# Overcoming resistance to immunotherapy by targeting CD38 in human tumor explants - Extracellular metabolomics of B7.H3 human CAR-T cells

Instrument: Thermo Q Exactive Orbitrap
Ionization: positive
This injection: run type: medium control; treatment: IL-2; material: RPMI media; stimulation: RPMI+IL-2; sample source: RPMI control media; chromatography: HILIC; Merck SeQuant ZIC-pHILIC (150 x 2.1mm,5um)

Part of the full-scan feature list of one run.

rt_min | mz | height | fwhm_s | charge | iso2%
9.62 | 877.383 | 1.1e6 | 18 | - | -
9.62 | 167.082 | 5.1e5 | 38 | - | -
9.62 | 307.104 | 4.9e5 | 12 | - | -
9.62 | 237.087 | 4.6e5 | 21 | - | -
9.62 | 326.108 | 4.3e5 | 12 | - | -
9.64 | 172.133 | 2.2e6 | 136 | - | -
9.64 | 120.045 | 2.0e6 | 10 | - | -
9.64 | 210.088 | 1.7e6 | 15 | 1 | 18
9.64 | 152.035 | 1.1e6 | 24 | - | -
9.64 | 254.114 | 1.1e6 | 30 | - | -
9.64 | 299.135 | 1.0e6 | 15 | - | -
9.64 | 148.097 | 9.2e5 | 14 | - | -
9.64 | 224.103 | 5.6e5 | 23 | - | -
9.64 | 256.093 | 5.0e5 | 9 | - | -
9.64 | 274.104 | 4.5e5 | 12 | - | -
9.64 | 204.111 | 4.2e5 | 10 | - | -
9.64 | 348.090 | 3.7e5 | 8 | - | -
9.64 | 142.123 | 3.2e5 | 14 | - | -
9.66 | 219.098 | 7.6e5 | 12 | - | -
9.66 | 289.080 | 5.3e5 | 13 | - | -
9.66 | 317.146 | 5.2e5 | 16 | - | -
9.68 | 318.130 | 6.6e5 | 9 | - | -
9.68 | 156.083 | 4.8e5 | 17 | - | -
9.68 | 200.056 | 4.0e5 | 15 | - | -
9.68 | 343.190 | 3.4e5 | 28 | - | -
9.68 | 217.082 | 2.9e5 | 50 | - | -
9.70 | 153.066 | 1.1e6 | 37 | - | -
9.70 | 268.093 | 9.3e5 | 12 | - | -
9.70 | 150.014 | 9.0e5 | 10 | - | -
9.70 | 263.114 | 6.9e5 | 35 | - | -
9.70 | 178.071 | 5.7e5 | 18 | - | -
9.70 | 247.165 | 5.1e5 | 8 | - | -
9.70 | 197.092 | 4.6e5 | 31 | - | -
9.70 | 305.098 | 3.8e5 | 13 | - | -
9.70 | 301.151 | 3.4e5 | 21 | - | -
9.70 | 145.069 | 3.0e5 | 18 | - | -
9.72 | 255.098 | 8.4e5 | 26 | - | -
9.72 | 175.119 | 5.6e5 | 20 | - | -
9.72 | 119.090 | 3.9e5 | 81 | - | -
9.74 | 305.146 | 3.0e6 | 13 | 1 | -
9.74 | 146.165 | 1.6e6 | 13 | - | -
9.74 | 365.106 | 1.6e6 | 21 | 1 | -
9.74 | 150.076 | 1.5e6 | 9 | - | -
9.74 | 384.115 | 1.2e6 | 12 | 1 | -
9.74 | 157.074 | 1.2e6 | 15 | - | -
9.74 | 315.154 | 1.1e6 | 10 | - | -
9.74 | 106.046 | 8.2e5 | 6 | - | -
9.74 | 311.095 | 7.7e5 | 15 | - | -
9.74 | 184.027 | 6.1e5 | 9 | - | -
9.74 | 79.043 | 5.3e5 | 13 | - | -
9.74 | 205.118 | 5.1e5 | 20 | - | -
9.74 | 115.075 | 4.3e5 | 67 | - | -
9.74 | 164.085 | 3.9e5 | 24 | - | -
9.74 | 855.749 | 3.6e5 | 14 | - | -
9.74 | 127.039 | 3.1e5 | 29 | - | -
9.74 | 129.139 | 3.0e5 | 9 | - | -
9.74 | 106.021 | 3.0e5 | 7 | - | -
9.74 | 111.068 | 2.9e5 | 9 | - | -
9.76 | 110.057 | 2.9e6 | 10 | - | -
9.76 | 106.054 | 8.7e5 | 8 | - | -
9.76 | 216.063 | 7.2e5 | 12 | - | -
9.76 | 156.084 | 6.6e5 | 13 | - | -
9.76 | 235.129 | 5.3e5 | 13 | - | -
9.76 | 250.051 | 5.1e5 | 16 | - | -
9.76 | 117.066 | 4.2e5 | 12 | - | -
9.76 | 252.108 | 4.1e5 | 13 | - | -
9.76 | 95.060 | 3.9e5 | 60 | - | -
9.76 | 279.159 | 3.3e5 | 42 | - | -
9.76 | 106.080 | 2.9e5 | 5 | - | -
9.76 | 240.098 | 2.9e5 | 62 | - | -
9.76 | 302.098 | 2.9e5 | 21 | - | -
9.78 | 224.067 | 1.0e6 | 8 | - | -
9.78 | 107.047 | 5.5e5 | 9 | - | -
9.78 | 950.709 | 4.1e5 | 8 | - | -
9.78 | 152.082 | 3.7e5 | 8 | - | -
9.78 | 912.800 | 3.3e5 | 10 | - | -
9.80 | 148.051 | 6.8e5 | 14 | - | -
9.80 | 273.065 | 3.7e5 | 15 | - | -
9.80 | 213.094 | 3.1e5 | 12 | - | -
9.80 | 172.061 | 2.9e5 | 20 | - | -
9.82 | 243.074 | 8.4e5 | 9 | - | -
9.82 | 300.130 | 6.1e5 | 13 | - | -
9.82 | 112.087 | 5.5e5 | 61 | - | -
9.83 | 215.103 | 4.3e5 | 30 | - | -
9.83 | 242.064 | 4.1e5 | 7 | - | -
9.83 | 159.083 | 4.0e5 | 13 | - | -
9.83 | 302.135 | 3.9e5 | 14 | - | -
9.85 | 131.034 | 8.4e5 | 13 | - | -
9.85 | 215.114 | 6.6e5 | 10 | - | -
9.85 | 170.043 | 6.0e5 | 12 | - | -
9.85 | 361.059 | 4.1e5 | 9 | - | -
9.85 | 115.095 | 4.0e5 | 68 | - | -
9.87 | 164.092 | 2.2e6 | 12 | - | -
9.87 | 153.071 | 8.0e5 | 10 | - | -
9.87 | 269.026 | 7.4e5 | 13 | - | -
9.87 | 107.065 | 6.8e5 | 9 | - | -
9.87 | 226.038 | 5.9e5 | 12 | - | -
9.87 | 133.097 | 5.0e5 | 12 | - | -
9.87 | 950.933 | 5.0e5 | 14 | - | -
9.87 | 339.065 | 3.4e5 | 9 | - | -
9.87 | 135.061 | 2.9e5 | 8 | - | -
9.89 | 192.025 | 2.3e6 | 12 | - | -
9.89 | 214.059 | 2.0e6 | 10 | - | -
9.89 | 70.065 | 9.3e5 | 14 | - | -
9.89 | 130.046 | 8.6e5 | 7 | - | -
9.89 | 317.083 | 7.9e5 | 9 | - | -
9.89 | 89.055 | 7.5e5 | 10 | - | -
9.89 | 141.066 | 6.9e5 | 13 | - | -
9.89 | 299.037 | 6.2e5 | 13 | - | -
9.91 | 200.103 | 1.2e6 | 15 | - | -
9.91 | 160.074 | 8.0e5 | 13 | - | -
9.91 | 148.110 | 6.4e5 | 8 | - | -
9.91 | 212.005 | 6.3e5 | 9 | - | -
9.91 | 85.029 | 5.2e5 | 13 | - | -
9.91 | 158.093 | 4.6e5 | 14 | - | -
9.91 | 220.067 | 2.9e5 | 8 | - | -
9.91 | 130.091 | 2.9e5 | 28 | - | -
9.93 | 115.087 | 2.1e6 | 14 | - | -
9.93 | 259.140 | 1.8e6 | 22 | 1 | -
9.93 | 114.055 | 1.3e6 | 16 | - | -
9.93 | 177.101 | 1.2e6 | 13 | - | -
9.93 | 194.085 | 1.1e6 | 59 | - | -
9.93 | 176.095 | 5.8e5 | 12 | - | -
9.93 | 130.098 | 5.2e5 | 16 | - | -
9.93 | 239.103 | 4.3e5 | 28 | - | -
9.93 | 262.051 | 3.8e5 | 14 | - | -
9.93 | 387.191 | 3.1e5 | 13 | - | -
9.95 | 319.161 | 2.8e6 | 14 | 1 | -
9.95 | 176.111 | 7.3e5 | 14 | - | -
9.95 | 176.110 | 5.6e5 | 14 | - | -
9.95 | 845.437 | 4.2e5 | 10 | - | -
9.95 | 280.102 | 3.7e5 | 56 | - | -
9.95 | 169.134 | 3.0e5 | 70 | - | -
9.97 | 332.193 | 8.9e5 | 12 | - | -
9.97 | 185.104 | 8.8e5 | 13 | - | -
9.97 | 321.141 | 8.3e5 | 27 | - | -
9.97 | 249.145 | 5.6e5 | 16 | - | -
9.97 | 912.598 | 3.4e5 | 10 | - | -
9.97 | 128.954 | 3.1e5 | 9 | - | -
9.99 | 285.119 | 1.3e6 | 15 | - | -
10.03 | 241.130 | 2.3e6 | 15 | 1 | -
10.03 | 178.009 | 1.7e6 | 10 | - | -
10.03 | 271.140 | 1.6e6 | 14 | 1 | -
10.03 | 294.985 | 4.2e5 | 13 | - | -
10.03 | 98.060 | 3.5e5 | 21 | - | -
10.03 | 142.123 | 3.0e5 | 35 | - | -
10.05 | 177.062 | 2.1e6 | 10 | - | -
10.05 | 273.003 | 1.7e6 | 12 | - | -
10.05 | 157.061 | 9.5e5 | 9 | - | -
10.05 | 356.155 | 8.0e5 | 33 | - | -
10.05 | 218.114 | 6.4e5 | 12 | - | -
10.05 | 164.067 | 6.0e5 | 71 | - | -
10.05 | 327.076 | 4.1e5 | 9 | - | -
10.05 | 289.052 | 3.9e5 | 8 | - | -
10.05 | 92.046 | 3.9e5 | 8 | - | -
10.05 | 156.084 | 3.2e5 | 14 | - | -
10.05 | 135.042 | 3.1e5 | 7 | - | -
10.05 | 912.866 | 3.0e5 | 13 | - | -
10.07 | 74.024 | 2.4e6 | 9 | - | -
10.07 | 238.092 | 2.3e6 | 13 | 1 | -
10.07 | 215.018 | 1.4e6 | 9 | - | -
10.07 | 202.071 | 1.3e6 | 13 | - | -
10.07 | 218.150 | 3.7e5 | 8 | - | -
10.07 | 83.022 | 3.3e5 | 8 | - | -
10.07 | 174.076 | 3.0e5 | 29 | - | -
10.07 | 290.269 | 3.0e5 | 107 | - | -
10.08 | 166.061 | 8.9e5 | 21 | - | -
10.08 | 212.022 | 3.6e5 | 7 | - | -
10.08 | 272.088 | 3.5e5 | 10 | - | -
10.08 | 154.044 | 3.0e5 | 69 | - | -
10.10 | 260.074 | 7.6e5 | 16 | - | -
10.10 | 235.129 | 4.4e5 | 13 | - | -
10.10 | 950.932 | 2.9e5 | 9 | - | -
10.12 | 109.101 | 4.6e5 | 75 | - | -
10.12 | 128.107 | 4.2e5 | 99 | - | -
10.12 | 191.139 | 3.3e5 | 16 | - | -
10.14 | 301.053 | 4.0e5 | 15 | - | -
10.16 | 234.077 | 1.9e6 | 58 | 1 | -
10.16 | 166.015 | 4.1e5 | 6 | - | -
10.16 | 314.009 | 3.3e5 | 10 | - | -
10.16 | 381.080 | 3.2e5 | 17 | - | -
10.18 | 309.129 | 1.7e6 | 8 | - | -
10.18 | 335.156 | 1.4e6 | 14 | - | -
10.18 | 88.076 | 1.2e6 | 77 | - | -
10.18 | 287.110 | 8.5e5 | 12 | - | -
10.18 | 273.119 | 7.6e5 | 12 | - | -
10.18 | 168.138 | 5.8e5 | 128 | - | -
10.18 | 348.022 | 4.6e5 | 20 | - | -
10.18 | 299.135 | 4.1e5 | 15 | - | -
10.18 | 309.092 | 3.9e5 | 8 | - | -
10.18 | 332.095 | 3.0e5 | 9 | - | -
10.20 | 292.027 | 7.7e5 | 17 | - | -
10.20 | 273.131 | 6.8e5 | 12 | - | -
10.20 | 232.129 | 4.6e5 | 12 | - | -
10.22 | 172.072 | 2.3e6 | 10 | - | -
10.22 | 123.040 | 1.3e6 | 69 | 1 | 20
10.22 | 210.035 | 1.3e6 | 15 | - | -
10.22 | 149.023 | 9.3e5 | 138 | - | -
10.22 | 148.071 | 7.8e5 | 10 | - | -
10.22 | 166.060 | 4.1e5 | 16 | - | -
10.22 | 370.004 | 4.0e5 | 28 | - | -
10.24 | 166.064 | 2.0e6 | 12 | - | -
10.24 | 188.053 | 2.0e6 | 17 | 1 | -
10.26 | 298.101 | 2.0e6 | 10 | 1 | -
10.26 | 275.135 | 1.6e6 | 12 | - | -
10.26 | 383.085 | 8.4e5 | 10 | - | -
10.26 | 361.102 | 7.4e5 | 12 | - | -
10.26 | 152.047 | 7.0e5 | 80 | - | -
10.26 | 166.083 | 4.8e5 | 16 | - | -
10.26 | 72.044 | 4.7e5 | 20 | - | -
10.26 | 166.055 | 3.3e5 | 30 | - | -
10.28 | 270.045 | 3.0e6 | 20 | - | -
10.28 | 263.135 | 2.3e6 | 13 | 1 | -
10.28 | 175.083 | 1.2e6 | 13 | - | -
10.28 | 269.048 | 7.6e5 | 20 | - | -
10.28 | 314.075 | 6.5e5 | 9 | - | -
10.28 | 192.068 | 6.5e5 | 18 | - | -
10.28 | 190.082 | 6.4e5 | 12 | - | -
10.28 | 166.130 | 5.7e5 | 21 | - | -
10.30 | 339.121 | 7.4e5 | 15 | - | -
10.30 | 343.161 | 3.7e5 | 10 | - | -
10.30 | 236.998 | 3.3e5 | 24 | - | -
10.32 | 244.048 | 8.5e5 | 17 | - | -
10.32 | 279.154 | 3.3e5 | 14 | - | -
10.32 | 351.151 | 3.1e5 | 14 | - | -
10.33 | 294.130 | 5.9e5 | 24 | - | -
10.33 | 855.812 | 5.5e5 | 9 | - | -
10.33 | 247.129 | 5.5e5 | 10 | - | -
10.33 | 259.093 | 3.9e5 | 28 | - | -
10.33 | 171.149 | 3.5e5 | 93 | - | -
10.35 | 167.068 | 1.5e6 | 17 | - | -
10.35 | 305.146 | 7.5e5 | 13 | - | -
10.35 | 206.114 | 3.3e5 | 18 | - | -
10.35 | 366.084 | 3.1e5 | 12 | - | -
10.37 | 166.065 | 2.2e6 | 13 | - | -
10.37 | 364.122 | 1.0e6 | 15 | - | -
10.37 | 158.154 | 6.1e5 | 141 | - | -
10.37 | 316.125 | 5.9e5 | 12 | - | -
10.37 | 170.081 | 5.1e5 | 87 | - | -
10.37 | 320.035 | 5.1e5 | 14 | - | -
10.37 | 912.464 | 4.0e5 | 17 | - | -
10.37 | 173.137 | 2.9e5 | 75 | - | -
10.39 | 262.038 | 1.7e6 | 13 | 1 | -
10.39 | 360.150 | 1.6e6 | 18 | 1 | -
10.39 | 228.196 | 9.7e5 | 97 | - | -
10.39 | 299.056 | 2.9e5 | 14 | - | -
10.41 | 190.108 | 1.2e6 | 74 | - | -
10.41 | 144.982 | 1.1e6 | 72 | - | -
10.41 | 255.009 | 7.9e5 | 14 | - | -
10.41 | 170.056 | 6.0e5 | 10 | - | -
10.41 | 174.998 | 4.8e5 | 15 | - | -
10.41 | 303.082 | 3.8e5 | 8 | - | -
10.41 | 170.118 | 3.5e5 | 46 | - | -
10.41 | 503.923 | 3.1e5 | 17 | 3 | -
10.41 | 226.180 | 2.9e5 | 27 | - | -
10.43 | 239.139 | 1.9e6 | 75 | - | -
10.43 | 130.159 | 1.7e6 | 142 | - | -
10.43 | 76.076 | 9.1e5 | 23 | - | -
10.43 | 194.118 | 7.2e5 | 138 | - | -
10.43 | 155.107 | 5.0e5 | 73 | - | -
10.43 | 146.980 | 4.9e5 | 65 | - | -
10.43 | 188.067 | 4.7e5 | 10 | - | -
10.43 | 271.115 | 3.9e5 | 12 | - | -
10.43 | 384.094 | 3.5e5 | 10 | - | -
10.43 | 126.066 | 3.4e5 | 21 | - | -
10.43 | 188.092 | 3.3e5 | 24 | - | -
10.43 | 213.087 | 3.1e5 | 32 | - | -
10.45 | 342.140 | 2.7e6 | 13 | 1 | 7
10.45 | 182.081 | 3.7e5 | 45 | - | -
10.45 | 323.108 | 3.3e5 | 10 | - | -
10.47 | 298.053 | 3.2e6 | 17 | - | -
10.47 | 191.067 | 1.3e6 | 14 | - | -
10.47 | 254.087 | 8.4e5 | 9 | - | -
10.47 | 236.077 | 7.2e5 | 12 | - | -
10.47 | 235.057 | 3.6e5 | 16 | - | -
10.47 | 442.100 | 3.4e5 | 12 | - | -
10.49 | 192.050 | 2.2e6 | 18 | 1 | -
10.51 | 215.114 | 1.7e6 | 13 | - | -
10.51 | 275.087 | 1.1e6 | 10 | - | -
10.51 | 233.027 | 9.3e5 | 9 | - | -
10.51 | 250.092 | 6.2e5 | 37 | - | -
10.51 | 289.151 | 5.8e5 | 14 | - | -
10.51 | 332.045 | 4.7e5 | 15 | - | -
10.51 | 301.150 | 3.9e5 | 14 | - | -
10.51 | 241.155 | 3.2e5 | 74 | - | -
10.53 | 231.098 | 1.9e6 | 13 | 1 | -
10.53 | 317.146 | 1.3e6 | 14 | - | -
10.53 | 284.995 | 1.0e6 | 12 | - | -
10.53 | 318.130 | 5.6e5 | 17 | - | -
10.53 | 228.062 | 5.5e5 | 9 | - | -
10.53 | 307.161 | 5.3e5 | 20 | - | -
10.53 | 921.946 | 3.1e5 | 18 | - | -
10.55 | 278.987 | 2.9e6 | 8 | - | -
10.55 | 428.084 | 6.8e5 | 7 | - | -
10.55 | 446.095 | 5.9e5 | 6 | - | -
10.55 | 241.051 | 5.5e5 | 9 | - | -
10.55 | 277.103 | 3.3e5 | 26 | - | -
10.56 | 151.984 | 2.5e6 | 10 | - | -
10.56 | 481.055 | 9.1e5 | 8 | - | -
10.56 | 291.119 | 8.6e5 | 7 | - | -
10.56 | 371.058 | 8.4e5 | 8 | - | -
10.56 | 232.140 | 7.9e5 | 7 | - | -
10.56 | 245.023 | 7.2e5 | 9 | - | -
10.56 | 153.999 | 7.2e5 | 13 | - | -
10.56 | 525.020 | 6.2e5 | 8 | - | -
10.56 | 353.047 | 4.6e5 | 7 | - | -
10.56 | 280.984 | 3.7e5 | 8 | - | -
10.56 | 200.201 | 3.0e5 | 82 | - | -
10.56 | 304.028 | 3.0e5 | 7 | - | -
10.58 | 122.027 | 2.0e6 | 20 | - | -
10.58 | 120.011 | 1.9e6 | 10 | - | -
10.58 | 177.999 | 1.1e6 | 12 | - | -
10.58 | 74.024 | 1.1e6 | 8 | - | -
10.58 | 195.026 | 9.2e5 | 9 | - | -
10.58 | 251.042 | 8.2e5 | 8 | - | -
10.58 | 224.004 | 5.3e5 | 9 | - | -
10.58 | 196.010 | 5.3e5 | 9 | - | -
10.58 | 248.042 | 4.0e5 | 10 | - | -
10.58 | 150.076 | 3.6e5 | 8 | - | -
10.58 | 452.119 | 3.1e5 | 6 | - | -
10.60 | 285.021 | 8.9e5 | 10 | - | -
10.60 | 245.041 | 5.7e5 | 7 | - | -
10.60 | 257.125 | 4.8e5 | 9 | - | -
10.60 | 335.037 | 4.1e5 | 9 | - | -
10.60 | 230.077 | 4.1e5 | 8 | - | -
10.60 | 133.069 | 2.9e5 | 12 | - | -
10.62 | 318.202 | 1.2e6 | 9 | 1 | -
10.62 | 319.161 | 1.1e6 | 9 | - | -
10.62 | 114.055 | 1.1e6 | 21 | - | -
10.62 | 206.066 | 6.2e5 | 14 | - | -
10.62 | 241.128 | 4.8e5 | 10 | - | -
10.64 | 293.098 | 1.0e6 | 9 | - | -
10.64 | 262.103 | 8.4e5 | 10 | - | -
10.64 | 232.082 | 6.9e5 | 25 | - | -
10.64 | 174.040 | 6.8e5 | 20 | - | -
10.64 | 164.056 | 5.3e5 | 8 | - | -
10.64 | 218.066 | 4.5e5 | 35 | - | -
10.64 | 204.033 | 3.9e5 | 10 | - | -
10.64 | 294.155 | 3.2e5 | 15 | - | -
10.64 | 240.143 | 2.9e5 | 38 | - | -
10.64 | 156.066 | 2.9e5 | 61 | - | -
10.64 | 273.094 | 2.9e5 | 5 | - | -
10.66 | 176.962 | 6.0e5 | 23 | - | -
10.66 | 244.045 | 4.2e5 | 6 | - | -
10.66 | 203.007 | 3.9e5 | 23 | - | -
10.68 | 656.885 | 1.0e6 | 7 | 1 | 16
10.70 | 276.155 | 4.9e5 | 14 | - | -
10.72 | 357.934 | 4.3e5 | 14 | - | -
10.74 | 336.894 | 2.4e6 | 13 | 1 | -
10.74 | 112.039 | 1.6e6 | 12 | 1 | -
10.74 | 98.984 | 1.3e6 | 9 | - | -
10.74 | 256.928 | 9.0e5 | 10 | - | -
10.74 | 414.885 | 7.6e5 | 12 | 1 | -
10.74 | 140.011 | 6.2e5 | 9 | - | -
10.74 | 242.066 | 3.7e5 | 22 | - | -
10.74 | 399.904 | 3.0e5 | 10 | - | -
10.74 | 196.961 | 3.0e5 | 8 | - | -
10.74 | 556.794 | 2.9e5 | 15 | - | -
10.76 | 400.901 | 1.4e6 | 10 | - | -
10.76 | 433.887 | 1.2e6 | 10 | - | -
10.78 | 148.043 | 6.5e5 | 22 | - | -
10.80 | 438.843 | 1.9e6 | 15 | - | -
10.80 | 128.034 | 1.4e6 | 10 | - | -
10.80 | 172.024 | 4.0e5 | 9 | - | -
10.80 | 620.800 | 3.1e5 | 13 | - | -
10.85 | 273.072 | 2.9e5 | 10 | - | -
10.87 | 540.835 | 5.9e5 | 16 | - | -
10.87 | 460.825 | 3.7e5 | 14 | - | -
10.89 | 128.071 | 2.7e6 | 58 | - | -
10.89 | 223.075 | 1.1e6 | 9 | - | -
10.89 | 142.948 | 6.3e5 | 29 | - | -
10.89 | 185.092 | 5.2e5 | 63 | - | -
10.89 | 358.876 | 4.6e5 | 19 | - | -
10.89 | 339.103 | 4.2e5 | 16 | - | -
10.89 | 149.071 | 3.5e5 | 64 | - | -
10.89 | 246.061 | 3.0e5 | 14 | - | -
10.91 | 495.221 | 4.7e5 | 9 | 1 | -
10.91 | 233.113 | 3.9e5 | 8 | - | -
10.93 | 198.097 | 5.8e5 | 12 | - | -
10.93 | 247.093 | 5.4e5 | 15 | - | -
10.93 | 293.145 | 3.9e5 | 12 | - | -
10.93 | 248.113 | 3.8e5 | 12 | - | -
10.95 | 203.053 | 8.6e5 | 9 | - | -
10.97 | 194.085 | 7.0e5 | 31 | - | -
10.97 | 300.082 | 6.2e5 | 8 | - | -
10.97 | 170.093 | 3.9e5 | 39 | - | -
10.97 | 380.858 | 3.9e5 | 14 | - | -
10.97 | 318.082 | 2.9e5 | 6 | - | -
10.99 | 471.219 | 2.0e6 | 15 | - | -
10.99 | 245.077 | 8.0e5 | 9 | - | -
11.01 | 525.222 | 9.2e5 | 9 | 1 | -
11.03 | 295.150 | 5.2e5 | 12 | - | -
11.03 | 257.124 | 5.0e5 | 16 | - | -
11.03 | 337.001 | 4.8e5 | 20 | - | -
11.03 | 265.112 | 4.7e5 | 17 | - | -
11.03 | 261.072 | 3.6e5 | 9 | - | -
11.05 | 337.333 | 8.3e5 | 12 | - | -
11.05 | 472.222 | 4.5e5 | 14 | - | -
11.05 | 338.192 | 3.0e5 | 6 | - | -
11.07 | 341.164 | 2.4e6 | 10 | 2 | -
